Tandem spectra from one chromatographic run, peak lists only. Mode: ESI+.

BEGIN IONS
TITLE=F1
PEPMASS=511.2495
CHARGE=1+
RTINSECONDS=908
504.036 3
503.349 19
495.129 8
494.262 7
470.863 3
452.395 5
451.868 4
449.166 3
436.028 11
432.251 4
426.753 3
325.278 3
268.117 100
267.297 32
END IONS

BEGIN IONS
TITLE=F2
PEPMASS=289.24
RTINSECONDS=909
272.113 18
271.014 100
233.156 42
220.794 18
216.770 13
213.085 19
211.140 14
187.183 14
175.000 18
161.143 13
151.162 14
145.081 41
141.048 13
108.975 54
END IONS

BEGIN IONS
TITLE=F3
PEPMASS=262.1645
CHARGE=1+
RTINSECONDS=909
246.032 48
245.041 47
234.116 5
231.934 5
226.907 5
222.115 8
221.010 24
219.184 8
216.920 100
199.103 8
174.974 8
146.928 7
136.103 5
121.064 4
END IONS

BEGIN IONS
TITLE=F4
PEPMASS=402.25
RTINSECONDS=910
384.058 27
367.040 21
357.327 5
349.223 100
331.111 75
313.198 13
302.116 6
295.318 22
285.092 35
277.246 12
267.172 11
245.246 5
174.909 5
172.927 8
END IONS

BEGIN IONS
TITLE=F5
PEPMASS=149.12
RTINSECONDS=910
133.103 16
131.079 92
120.992 100
117.020 20
108.005 10
106.977 44
106.062 76
103.868 28
103.094 19
93.000 40
83.083 3
80.994 34
72.897 54
END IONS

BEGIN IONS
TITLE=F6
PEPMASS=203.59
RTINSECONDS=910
191.125 25
185.926 34
185.123 100
182.975 21
175.141 38
171.068 9
167.063 22
162.948 10
161.098 24
159.091 24
157.207 16
147.135 22
115.962 20
108.972 11
END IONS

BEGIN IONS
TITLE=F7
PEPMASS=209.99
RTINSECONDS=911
201.064 42
194.095 47
193.099 32
192.231 48
191.171 10
175.080 7
173.129 12
168.927 75
167.986 11
151.831 10
147.080 13
128.144 9
127.141 100
100.063 9
END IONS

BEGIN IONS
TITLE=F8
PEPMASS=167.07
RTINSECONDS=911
148.952 4
138.982 7
137.001 25
125.871 100
END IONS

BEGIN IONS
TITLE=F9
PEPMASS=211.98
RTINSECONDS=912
195.059 100
194.039 50
193.106 13
177.081 50
176.009 11
173.799 8
170.943 35
170.145 77
169.024 10
166.940 9
159.107 25
149.173 12
95.031 7
93.997 12
END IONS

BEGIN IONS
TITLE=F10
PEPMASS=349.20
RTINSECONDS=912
335.065 5
331.115 100
323.983 8
313.135 64
307.776 7
303.269 18
295.234 18
281.189 9
265.188 6
257.235 11
238.962 6
195.161 7
187.119 13
160.988 4
END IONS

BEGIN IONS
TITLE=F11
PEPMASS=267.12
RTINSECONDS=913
249.199 100
243.835 10
239.010 8
226.041 18
225.188 100
220.904 9
216.931 16
211.232 27
208.128 4
197.150 10
189.196 7
185.036 28
155.088 19
98.879 9
END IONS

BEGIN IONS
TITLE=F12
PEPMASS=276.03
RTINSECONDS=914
267.159 18
259.149 21
257.856 13
257.100 26
245.080 5
243.933 16
234.790 100
234.122 5
232.200 9
231.022 6
229.832 13
219.040 24
215.130 8
186.115 4
END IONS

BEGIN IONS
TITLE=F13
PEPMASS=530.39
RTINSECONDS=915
513.195 100
512.145 16
495.024 19
489.271 5
483.930 7
466.030 3
425.027 3
416.338 5
398.217 8
379.171 7
320.988 7
303.787 3
281.079 4
175.084 3
END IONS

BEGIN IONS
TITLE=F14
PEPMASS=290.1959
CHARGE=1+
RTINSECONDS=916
274.304 11
273.067 100
255.108 25
249.932 11
249.155 8
246.191 57
245.212 29
235.091 15
215.114 20
196.915 15
167.067 60
154.076 7
125.155 14
114.991 8
END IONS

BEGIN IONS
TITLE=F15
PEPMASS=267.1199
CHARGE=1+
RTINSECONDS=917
250.911 100
250.082 69
245.081 29
226.867 26
226.082 10
222.794 21
212.038 12
204.170 11
198.202 15
194.099 14
184.047 10
161.900 17
144.173 12
100.039 17
END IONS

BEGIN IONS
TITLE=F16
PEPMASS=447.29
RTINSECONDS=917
430.084 7
429.209 57
411.265 13
405.378 7
402.273 15
401.134 29
389.233 100
371.346 12
367.289 9
349.336 7
331.299 64
237.077 10
229.997 7
214.776 5
END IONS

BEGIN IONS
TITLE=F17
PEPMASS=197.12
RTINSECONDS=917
188.067 9
182.017 5
179.044 100
177.984 7
161.040 27
155.854 10
155.086 7
151.079 9
140.950 6
135.065 68
121.027 4
107.017 5
97.073 5
95.054 5
END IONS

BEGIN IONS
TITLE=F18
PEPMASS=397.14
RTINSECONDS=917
380.286 8
379.144 100
378.083 80
366.968 13
358.999 21
355.321 21
351.030 7
333.366 19
302.965 100
302.113 6
294.951 7
267.027 36
206.942 9
136.876 13
END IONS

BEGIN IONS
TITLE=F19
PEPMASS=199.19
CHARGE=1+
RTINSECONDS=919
181.142 20
171.017 11
163.102 7
157.865 100
157.036 12
129.125 8
110.998 9
108.021 6
97.905 14
96.978 9
95.959 9
85.970 6
83.877 11
82.996 13
END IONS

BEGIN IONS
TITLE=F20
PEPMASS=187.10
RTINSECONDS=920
187.098 2
169.027 38
145.819 18
142.941 5
128.977 51
124.881 5
123.029 4
114.945 7
110.924 100
100.944 15
96.969 3
87.906 7
85.056 3
83.071 4
END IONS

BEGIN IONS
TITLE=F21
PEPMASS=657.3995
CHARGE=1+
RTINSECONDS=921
639.864 10
639.123 16
629.083 3
619.276 7
578.417 3
561.003 20
526.615 16
523.290 6
266.965 100
END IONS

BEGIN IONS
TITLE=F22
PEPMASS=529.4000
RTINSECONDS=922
512.156 3
494.229 3
492.842 5
491.317 2
489.726 6
461.296 100
459.296 12
450.479 2
391.204 5
337.382 4
251.099 2
END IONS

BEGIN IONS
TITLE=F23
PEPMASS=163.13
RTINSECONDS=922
152.098 11
150.953 5
144.984 22
141.882 4
139.967 6
135.100 6
121.860 39
120.881 40
106.930 100
105.033 6
101.000 10
90.925 9
88.943 30
72.908 9
END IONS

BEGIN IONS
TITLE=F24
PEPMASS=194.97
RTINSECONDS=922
176.988 12
176.111 3
166.849 3
166.025 2
163.071 5
153.909 100
152.901 6
148.931 5
138.075 9
136.167 2
134.987 23
133.104 4
107.064 2
89.015 4
END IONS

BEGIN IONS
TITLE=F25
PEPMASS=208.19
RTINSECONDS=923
191.016 11
189.933 3
185.111 8
180.029 54
166.944 43
164.105 3
162.005 23
152.134 3
148.998 17
147.932 2
135.894 100
122.988 2
END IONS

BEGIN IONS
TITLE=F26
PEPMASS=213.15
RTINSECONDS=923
199.075 3
195.026 41
185.039 6
181.037 2
177.178 5
171.032 7
170.166 5
169.086 2
166.807 100
163.080 7
135.126 2
131.113 2
118.960 12
87.972 7
END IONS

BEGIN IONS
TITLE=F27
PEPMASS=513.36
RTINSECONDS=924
495.960 13
495.300 100
485.230 34
455.170 37
449.734 67
406.976 29
378.383 22
338.971 28
321.262 31
305.128 28
276.817 19
261.092 22
232.990 18
220.899 16
END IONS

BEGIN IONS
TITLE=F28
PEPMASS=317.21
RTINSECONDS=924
299.182 100
281.292 18
271.090 6
263.235 10
253.296 4
215.188 7
211.173 4
205.262 11
199.065 5
186.964 9
185.164 4
169.019 4
151.054 4
119.140 4
END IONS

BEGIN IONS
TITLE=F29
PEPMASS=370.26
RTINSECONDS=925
359.127 4
354.087 3
352.915 8
352.111 11
328.884 3
328.211 9
327.146 4
325.265 6
324.265 2
317.196 100
316.393 8
299.240 14
281.051 8
219.143 4
END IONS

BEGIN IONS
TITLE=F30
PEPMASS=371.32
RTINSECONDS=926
353.264 31
335.202 14
330.283 9
329.012 5
325.240 6
318.209 30
317.074 4
295.024 8
259.100 100
255.177 3
241.104 22
146.990 80
128.919 40
111.019 15
END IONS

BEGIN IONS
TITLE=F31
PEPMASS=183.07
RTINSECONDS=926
165.029 30
154.916 19
147.138 2
141.870 100
140.858 4
139.036 4
137.169 3
126.879 2
125.108 3
122.977 5
105.005 3
98.971 2
END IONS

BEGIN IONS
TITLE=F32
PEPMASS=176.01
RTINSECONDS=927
158.917 43
158.019 100
151.890 20
148.937 19
148.093 19
147.105 41
143.912 24
134.847 47
134.005 81
133.121 51
131.838 19
129.902 21
106.053 19
95.128 14
END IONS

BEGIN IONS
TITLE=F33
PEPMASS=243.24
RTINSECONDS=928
226.910 3
225.037 51
212.923 6
209.056 4
206.851 2
203.158 4
201.922 7
198.190 100
197.024 11
183.102 5
174.016 4
171.146 4
135.030 2
109.139 2
END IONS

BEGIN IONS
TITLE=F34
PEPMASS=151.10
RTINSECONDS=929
134.048 3
133.013 85
130.147 87
122.943 9
109.855 71
109.010 15
106.994 20
95.069 4
92.861 5
88.886 100
END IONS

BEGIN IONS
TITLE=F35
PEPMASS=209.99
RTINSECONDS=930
194.138 32
193.007 28
192.115 42
191.112 34
189.186 14
186.876 14
182.191 8
168.848 100
167.067 11
164.079 11
153.956 16
149.056 22
128.164 10
127.029 66
END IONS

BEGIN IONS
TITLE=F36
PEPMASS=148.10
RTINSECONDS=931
131.018 90
129.962 100
116.000 7
106.923 46
105.114 34
92.036 24
72.000 9
END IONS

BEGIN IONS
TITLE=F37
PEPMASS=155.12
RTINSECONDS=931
139.997 6
137.004 100
127.041 13
123.065 2
113.991 26
113.030 8
112.016 6
110.999 3
110.009 2
109.073 31
98.957 10
97.103 11
94.959 10
73.025 22
END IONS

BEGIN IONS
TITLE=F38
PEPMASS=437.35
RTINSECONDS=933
419.974 8
419.077 22
392.000 100
391.030 18
380.748 10
370.007 5
369.060 6
357.427 6
339.934 5
323.375 10
322.839 6
319.953 14
294.969 6
242.870 5
END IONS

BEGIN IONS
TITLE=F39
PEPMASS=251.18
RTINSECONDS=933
233.052 28
223.205 8
219.255 6
215.090 8
209.024 6
205.092 12
195.105 6
193.094 31
179.166 6
174.963 70
159.112 6
152.950 15
135.004 13
116.923 100
END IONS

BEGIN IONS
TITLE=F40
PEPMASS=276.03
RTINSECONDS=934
267.320 11
259.126 34
258.294 15
257.083 3
246.064 6
239.064 4
234.790 100
231.044 8
227.119 5
221.228 5
216.139 8
213.203 4
147.158 3
129.067 4
END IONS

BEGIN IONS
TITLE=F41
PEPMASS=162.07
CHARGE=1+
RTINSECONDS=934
145.075 4
144.076 8
138.042 6
121.094 3
119.956 100
118.861 63
END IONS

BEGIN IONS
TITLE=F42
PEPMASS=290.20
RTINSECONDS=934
272.931 61
271.977 69
270.056 34
266.935 18
266.027 14
261.326 17
252.267 25
248.883 26
245.107 100
227.125 30
213.155 13
204.159 14
190.201 15
166.980 18
END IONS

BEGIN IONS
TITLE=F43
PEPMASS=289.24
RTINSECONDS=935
274.139 8
271.046 79
253.270 16
247.890 100
243.101 15
231.220 45
229.222 15
221.002 13
207.125 23
151.043 13
148.887 10
144.978 38
131.092 14
109.079 29
END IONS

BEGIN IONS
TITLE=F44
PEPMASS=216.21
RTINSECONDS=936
207.227 8
204.229 17
199.171 55
197.964 99
174.915 100
171.828 3
171.050 10
157.073 8
156.045 12
142.132 8
133.827 17
127.089 4
124.921 3
121.139 8
END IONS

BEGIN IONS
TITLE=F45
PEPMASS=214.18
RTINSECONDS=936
197.085 81
196.214 65
186.893 15
185.960 5
172.799 100
171.996 8
167.920 62
166.879 6
157.977 76
140.956 43
133.022 33
132.026 7
95.017 12
71.019 7
END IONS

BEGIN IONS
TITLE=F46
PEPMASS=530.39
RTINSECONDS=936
513.741 14
513.142 100
512.413 8
495.282 3
473.279 3
454.736 8
451.283 3
437.392 5
431.803 10
396.437 10
290.951 6
263.054 3
221.075 3
205.137 5
END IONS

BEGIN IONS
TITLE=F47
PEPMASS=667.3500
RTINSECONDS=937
649.393 100
642.085 34
621.180 59
609.724 86
607.069 43
601.736 47
593.320 43
583.212 35
579.370 69
517.037 32
515.848 51
513.321 70
503.293 31
338.994 58
END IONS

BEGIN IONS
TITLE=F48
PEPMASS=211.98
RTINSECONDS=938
195.139 59
194.064 39
193.015 24
182.040 7
179.149 6
175.892 10
170.799 56
170.058 100
169.070 16
160.981 7
152.131 8
148.128 9
118.962 22
83.070 5
END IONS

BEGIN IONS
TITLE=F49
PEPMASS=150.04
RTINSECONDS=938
134.955 8
133.012 13
132.086 54
130.016 14
123.104 20
122.072 34
116.128 7
114.002 11
109.876 9
107.874 100
104.975 59
104.035 32
93.903 23
88.031 9
END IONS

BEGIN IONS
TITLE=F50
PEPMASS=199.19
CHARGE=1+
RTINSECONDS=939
180.999 63
162.969 5
157.919 100
157.085 13
138.973 6
121.940 9
110.951 6
108.054 7
97.981 7
97.011 10
92.889 6
83.984 8
83.007 5
80.950 5
END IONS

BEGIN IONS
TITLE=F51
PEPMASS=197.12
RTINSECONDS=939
179.034 100
178.053 3
177.181 2
165.045 2
161.030 12
155.815 4
154.975 8
141.020 3
135.014 50
133.050 5
107.051 5
END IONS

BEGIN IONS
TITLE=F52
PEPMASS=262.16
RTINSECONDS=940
253.059 4
247.969 9
245.088 100
244.119 4
233.240 5
231.158 4
220.929 4
220.098 27
219.196 11
218.093 3
216.102 3
206.213 8
175.061 6
132.087 4
END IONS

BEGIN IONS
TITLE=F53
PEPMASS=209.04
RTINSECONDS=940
192.216 15
190.971 100
188.073 9
177.026 12
167.808 25
167.116 18
166.009 7
153.153 11
151.019 9
148.941 21
133.054 10
127.088 39
110.962 13
109.032 21
END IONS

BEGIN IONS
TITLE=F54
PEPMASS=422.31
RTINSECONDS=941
404.984 100
404.374 43
396.866 18
387.109 57
379.896 4
376.947 7
375.682 8
373.283 7
359.363 3
350.390 3
319.248 13
278.090 19
265.102 10
253.062 7
END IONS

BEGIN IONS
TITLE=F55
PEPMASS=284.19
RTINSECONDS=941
272.095 23
267.168 44
266.194 100
248.177 25
240.962 22
239.062 59
228.020 21
186.174 26
179.020 60
174.909 16
162.946 10
159.064 14
115.921 11
95.097 21
END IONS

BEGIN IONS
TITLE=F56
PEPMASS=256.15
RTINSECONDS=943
238.944 9
238.297 13
214.838 12
179.049 100
END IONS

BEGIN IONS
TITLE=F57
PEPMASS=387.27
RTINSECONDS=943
369.933 4
369.228 78
351.214 39
342.026 2
333.230 13
327.052 3
295.191 62
286.940 4
277.219 100
257.194 2
241.239 4
185.075 4
183.208 3
165.051 8
END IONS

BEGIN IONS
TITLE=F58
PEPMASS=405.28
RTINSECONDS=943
387.903 15
387.179 100
377.071 10
369.109 32
361.842 7
349.119 8
322.216 22
316.801 10
295.090 28
279.072 12
217.123 8
215.079 11
187.035 12
148.942 12
END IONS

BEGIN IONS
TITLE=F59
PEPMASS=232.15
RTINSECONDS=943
215.013 34
213.784 10
211.066 6
205.061 5
200.972 74
196.067 11
191.020 44
186.121 8
174.104 28
170.036 44
154.973 17
132.869 7
107.004 100
88.902 14
END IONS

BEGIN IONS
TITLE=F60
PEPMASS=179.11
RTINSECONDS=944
160.964 25
151.059 3
137.041 62
132.987 15
120.953 100
118.997 16
116.996 6
108.985 7
107.055 4
104.980 3
95.017 5
92.999 5
90.991 5
82.971 12
END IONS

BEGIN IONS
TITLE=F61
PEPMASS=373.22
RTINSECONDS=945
364.394 3
355.151 21
354.288 5
337.286 5
328.059 4
314.149 9
313.188 100
273.192 12
271.148 3
262.783 4
259.980 4
255.141 4
229.052 3
128.824 5
END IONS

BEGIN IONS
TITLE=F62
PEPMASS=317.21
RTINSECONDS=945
299.813 4
299.082 100
281.318 29
275.769 16
271.124 7
231.239 4
215.082 5
204.989 8
201.181 8
190.990 4
183.063 7
151.110 6
143.027 5
133.168 5
END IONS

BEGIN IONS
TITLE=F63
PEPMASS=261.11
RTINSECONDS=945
242.996 6
233.025 4
229.070 2
220.013 5
219.021 41
201.097 100
178.965 71
146.939 2
137.092 4
121.051 12
END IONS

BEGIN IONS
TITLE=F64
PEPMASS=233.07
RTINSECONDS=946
218.998 4
216.032 5
215.110 7
200.999 100
191.021 6
173.034 3
154.909 19
151.049 4
END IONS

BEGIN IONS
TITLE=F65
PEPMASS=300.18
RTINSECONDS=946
293.261 15
283.056 100
282.277 88
264.862 9
263.173 18
258.997 50
256.916 8
255.192 68
213.120 27
211.197 10
201.008 8
164.065 11
160.079 9
159.120 8
END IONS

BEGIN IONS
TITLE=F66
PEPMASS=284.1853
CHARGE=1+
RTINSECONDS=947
268.165 11
267.108 100
244.075 8
243.151 45
242.080 7
240.229 35
239.103 37
226.048 11
209.178 13
191.239 13
180.068 12
169.213 9
162.877 10
155.903 11
END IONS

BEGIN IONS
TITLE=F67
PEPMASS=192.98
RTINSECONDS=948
175.892 5
175.004 19
165.124 3
164.025 7
151.924 100
151.033 4
149.153 3
147.056 3
133.107 3
119.964 3
118.907 10
116.981 10
END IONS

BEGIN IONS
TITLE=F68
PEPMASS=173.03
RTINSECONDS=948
156.035 35
154.919 12
149.923 3
145.090 6
140.905 2
131.903 100
131.011 2
130.038 86
116.958 9
113.125 2
100.055 7
89.914 2
89.011 4
57.022 7
END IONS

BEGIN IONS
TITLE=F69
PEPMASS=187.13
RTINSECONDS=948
169.083 100
166.196 7
159.097 13
145.848 56
144.878 20
143.031 27
131.057 9
130.156 46
129.017 14
124.854 25
111.052 38
100.956 12
96.907 10
87.865 27
END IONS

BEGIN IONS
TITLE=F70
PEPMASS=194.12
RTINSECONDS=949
177.057 6
176.096 12
170.890 6
166.035 8
159.182 3
152.858 100
151.944 9
134.939 45
118.091 2
99.938 8
58.000 6
END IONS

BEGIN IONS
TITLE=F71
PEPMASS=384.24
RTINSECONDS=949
367.155 11
366.069 14
348.878 17
339.189 40
338.311 15
331.225 67
313.152 100
295.152 38
277.118 12
232.842 30
205.913 13
203.168 23
187.046 12
137.165 13
END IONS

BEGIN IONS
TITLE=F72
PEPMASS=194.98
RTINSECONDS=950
177.933 3
176.997 25
166.150 3
162.956 13
153.851 100
152.902 4
151.173 2
149.048 9
137.910 15
136.074 3
134.878 28
133.034 11
88.934 9
57.936 5
END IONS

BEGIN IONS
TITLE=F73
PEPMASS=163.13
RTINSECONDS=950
154.168 4
150.948 2
144.927 43
139.016 4
134.953 13
133.093 3
120.875 100
116.985 2
106.959 58
90.952 24
88.924 21
82.981 4
72.939 2
68.989 6
END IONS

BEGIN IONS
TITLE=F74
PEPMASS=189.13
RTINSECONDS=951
174.057 6
172.029 2
171.025 100
161.013 9
159.006 15
156.887 30
156.049 6
148.020 8
147.101 58
144.974 33
143.087 3
133.115 6
129.009 3
118.988 8
END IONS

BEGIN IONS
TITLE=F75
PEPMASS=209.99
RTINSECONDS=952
194.181 13
193.084 35
192.039 39
182.098 11
181.045 11
168.838 100
167.013 15
164.986 9
154.171 24
153.170 14
151.052 13
146.971 9
136.144 10
126.127 8
END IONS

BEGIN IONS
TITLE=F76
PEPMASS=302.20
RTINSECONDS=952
285.038 35
284.037 7
267.071 5
261.081 3
257.180 3
256.128 8
240.212 100
END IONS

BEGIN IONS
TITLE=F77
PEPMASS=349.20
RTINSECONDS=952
331.948 19
331.170 100
313.909 13
313.159 43
307.945 13
295.094 10
286.996 7
267.327 9
247.199 8
212.972 7
195.041 7
187.076 10
174.173 7
131.157 8
END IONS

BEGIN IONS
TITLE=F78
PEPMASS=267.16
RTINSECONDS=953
249.020 100
247.134 6
231.210 7
225.906 4
225.057 13
220.883 4
217.117 5
211.123 7
207.043 29
201.245 6
193.100 4
189.237 4
140.956 6
123.130 11
END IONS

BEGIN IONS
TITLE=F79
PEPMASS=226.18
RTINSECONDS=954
208.027 100
184.868 30
182.048 4
181.037 17
180.091 4
170.108 13
163.041 28
153.154 13
134.936 11
129.921 6
125.104 3
121.046 3
107.024 2
END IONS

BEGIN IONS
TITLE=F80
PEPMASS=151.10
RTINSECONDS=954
138.979 3
134.043 3
132.971 76
129.956 14
122.935 12
109.851 68
109.035 33
107.066 14
88.907 100
END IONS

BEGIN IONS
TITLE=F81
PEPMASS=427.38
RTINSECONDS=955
409.189 9
391.284 12
390.765 6
385.807 6
369.293 9
354.288 9
353.218 50
287.195 58
269.061 100
267.140 6
251.176 17
147.147 8
141.168 6
128.984 50
END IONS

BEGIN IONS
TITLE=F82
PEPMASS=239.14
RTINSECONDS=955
221.054 30
203.101 7
198.150 3
196.995 17
180.871 3
163.111 6
161.051 2
144.991 2
141.161 4
133.137 3
125.092 21
122.982 2
107.135 2
96.892 100
END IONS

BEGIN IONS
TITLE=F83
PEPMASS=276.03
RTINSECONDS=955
270.934 18
259.008 73
258.044 19
247.995 85
245.077 32
234.831 100
234.207 22
230.992 29
222.125 19
217.218 10
215.116 8
205.166 15
178.059 19
150.931 14
END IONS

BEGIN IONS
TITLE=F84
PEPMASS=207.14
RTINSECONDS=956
190.127 8
189.089 100
174.092 7
171.220 22
165.029 9
160.920 17
156.163 5
151.153 8
147.122 70
145.046 14
137.034 7
122.940 31
107.047 11
82.966 8
END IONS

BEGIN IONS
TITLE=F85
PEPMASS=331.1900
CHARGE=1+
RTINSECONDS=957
313.220 48
295.231 14
277.028 4
275.092 6
271.161 13
257.006 7
253.211 5
247.123 6
243.998 3
189.147 3
187.069 5
150.954 100
133.011 4
123.097 6
END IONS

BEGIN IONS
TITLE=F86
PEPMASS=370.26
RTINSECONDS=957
353.086 22
352.163 24
335.062 31
328.252 11
323.827 7
317.098 100
299.202 69
280.756 10
277.326 7
263.193 10
250.883 9
245.228 10
243.161 7
219.006 10
END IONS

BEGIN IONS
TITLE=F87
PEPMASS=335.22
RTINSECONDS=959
317.654 4
317.060 100
299.293 47
289.199 10
281.051 19
278.112 4
276.065 7
273.111 6
263.189 9
204.815 3
181.088 3
149.032 9
145.056 3
105.080 4
END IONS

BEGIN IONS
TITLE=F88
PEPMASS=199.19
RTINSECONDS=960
199.192 85
181.134 30
170.994 6
157.883 100
157.008 8
143.125 7
139.082 6
110.951 11
98.000 8
96.976 7
95.893 8
94.861 7
84.037 6
82.990 7
END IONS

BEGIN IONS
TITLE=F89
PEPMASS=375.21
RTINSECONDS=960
366.832 14
357.120 100
345.342 7
343.225 14
340.311 9
339.139 18
331.165 11
330.136 6
329.087 7
324.799 6
317.247 13
283.243 6
231.239 7
213.151 11
END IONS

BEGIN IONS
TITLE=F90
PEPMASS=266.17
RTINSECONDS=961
248.996 28
247.984 100
229.000 4
227.840 18
225.042 84
224.190 10
221.976 29
213.155 17
207.032 22
186.038 11
161.127 6
127.833 11
116.039 7
END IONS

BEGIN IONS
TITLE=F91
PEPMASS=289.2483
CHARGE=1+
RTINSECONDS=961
272.951 9
272.138 20
263.219 5
260.067 4
249.164 4
248.207 4
245.104 100
244.182 18
227.101 6
213.097 21
208.205 3
190.109 4
145.053 4
END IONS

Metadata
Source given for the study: sea water
MS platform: TSQ Vantage (Thermo Scientific)
Sample: method: reverse phase LC, TSQ Vantage SRM, ESI; material: surface seawater; setting: coastal bay, surface water
Project: MetaboLights MTBLS293 - GNPS Metabolites from surface seawater collected in Narragansett Bay
MassIVE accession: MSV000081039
